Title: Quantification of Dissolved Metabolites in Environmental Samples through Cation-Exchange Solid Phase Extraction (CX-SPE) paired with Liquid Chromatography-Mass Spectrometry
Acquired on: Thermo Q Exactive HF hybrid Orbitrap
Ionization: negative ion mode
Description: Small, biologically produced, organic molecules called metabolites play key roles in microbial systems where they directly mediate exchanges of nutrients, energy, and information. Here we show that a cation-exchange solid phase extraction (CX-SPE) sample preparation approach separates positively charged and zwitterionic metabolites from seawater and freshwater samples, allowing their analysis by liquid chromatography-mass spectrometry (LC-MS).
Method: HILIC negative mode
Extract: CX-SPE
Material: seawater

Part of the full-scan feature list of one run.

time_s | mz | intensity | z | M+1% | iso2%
149 | 96.969 | 5.9e4 | - | - | -
149 | 228.070 | 5.0e4 | - | - | -
149 | 165.041 | 5.0e4 | - | - | -
149 | 227.105 | 4.5e4 | - | - | -
150 | 355.099 | 1.3e5 | - | - | -
150 | 232.925 | 7.4e4 | - | - | -
150 | 87.019 | 4.7e4 | - | - | -
152 | 169.993 | 1.1e5 | - | - | -
152 | 212.016 | 6.1e4 | - | - | -
152 | 176.082 | 5.1e4 | - | - | -
152 | 140.046 | 4.7e4 | - | - | -
153 | 84.027 | 4.3e4 | - | - | -
154 | 61.001 | 3.0e5 | - | - | -
154 | 66.009 | 1.7e5 | - | - | -
154 | 108.019 | 1.4e5 | - | - | -
154 | 84.019 | 6.6e4 | - | - | -
154 | 158.047 | 6.4e4 | - | - | -
154 | 133.059 | 6.0e4 | - | - | -
154 | 122.071 | 5.6e4 | - | - | -
154 | 201.089 | 4.1e4 | - | - | -
154 | 115.014 | 4.0e4 | - | - | -
155 | 154.947 | 2.2e5 | - | - | -
155 | 196.065 | 1.2e5 | - | - | -
155 | 154.050 | 4.4e4 | - | - | -
155 | 208.043 | 4.4e4 | - | - | -
156 | 123.067 | 1.3e5 | - | - | -
156 | 109.941 | 4.3e4 | - | - | -
157 | 170.060 | 1.1e5 | - | - | -
157 | 61.027 | 5.9e4 | - | - | -
158 | 114.935 | 2.7e5 | - | - | -
158 | 61.996 | 2.6e5 | - | - | -
158 | 191.094 | 8.1e4 | - | - | -
158 | 237.090 | 7.6e4 | - | - | -
158 | 142.040 | 6.9e4 | - | - | -
158 | 146.965 | 6.4e4 | - | - | -
158 | 169.053 | 5.8e4 | - | - | -
158 | 117.045 | 5.6e4 | - | - | -
158 | 211.074 | 5.2e4 | - | - | -
158 | 200.057 | 5.0e4 | - | - | -
158 | 229.037 | 4.6e4 | - | - | -
158 | 255.100 | 4.4e4 | - | - | -
158 | 138.030 | 4.0e4 | - | - | -
159 | 230.997 | 6.3e4 | - | - | -
159 | 286.913 | 5.4e4 | - | - | -
159 | 265.157 | 4.1e4 | - | - | -
160 | 173.957 | 6.6e4 | - | - | -
161 | 116.959 | 4.8e4 | - | - | -
161 | 88.003 | 4.8e4 | - | - | -
162 | 167.053 | 1.4e5 | - | - | -
162 | 235.954 | 7.1e4 | - | - | -
163 | 208.934 | 1.3e5 | - | - | -
163 | 174.954 | 6.4e4 | - | - | -
163 | 221.155 | 5.2e4 | - | - | -
163 | 227.167 | 4.9e4 | - | - | -
163 | 204.034 | 4.6e4 | - | - | -
163 | 144.045 | 4.4e4 | - | - | -
164 | 132.867 | 1.0e5 | - | - | -
164 | 339.201 | 9.2e4 | - | - | -
164 | 389.814 | 7.2e4 | - | - | -
164 | 210.932 | 6.7e4 | - | - | -
165 | 212.131 | 6.1e4 | - | - | -
165 | 188.057 | 6.1e4 | - | - | -
165 | 92.032 | 5.5e4 | - | - | -
165 | 246.008 | 4.5e4 | - | - | -
165 | 204.089 | 4.3e4 | - | - | -
166 | 127.003 | 4.6e4 | - | - | -
166 | 153.030 | 4.5e4 | - | - | -
167 | 93.008 | 2.5e5 | - | - | -
167 | 108.019 | 2.0e5 | - | - | -
167 | 123.067 | 2.0e5 | - | - | -
167 | 162.078 | 1.7e5 | - | - | -
167 | 69.008 | 1.5e5 | - | - | -
167 | 161.046 | 1.5e5 | - | - | -
167 | 76.987 | 1.1e5 | - | - | -
167 | 104.024 | 1.0e5 | - | - | -
167 | 79.029 | 1.0e5 | - | - | -
167 | 210.078 | 9.3e4 | - | - | -
167 | 216.089 | 9.3e4 | - | - | -
167 | 158.072 | 7.2e4 | - | - | -
167 | 109.051 | 6.8e4 | - | - | -
167 | 134.059 | 6.6e4 | - | - | -
167 | 123.019 | 6.3e4 | - | - | -
167 | 191.057 | 6.0e4 | - | - | -
167 | 308.902 | 5.9e4 | - | - | -
167 | 94.040 | 5.7e4 | - | - | -
167 | 152.046 | 5.7e4 | - | - | -
167 | 230.105 | 5.3e4 | - | - | -
167 | 179.057 | 5.1e4 | - | - | -
168 | 61.004 | 4.9e4 | - | - | -
169 | 167.836 | 6.3e4 | - | - | -
170 | 297.154 | 7.6e4 | - | - | -
171 | 90.009 | 2.6e5 | - | - | -
171 | 148.113 | 7.2e4 | - | - | -
171 | 61.027 | 6.8e4 | - | - | -
171 | 157.012 | 5.1e4 | - | - | -
171 | 346.873 | 4.3e4 | - | - | -
172 | 61.116 | 2.4e5 | - | - | -
172 | 123.901 | 1.6e5 | - | - | -
172 | 140.395 | 9.0e4 | - | - | -
172 | 139.536 | 7.9e4 | - | - | -
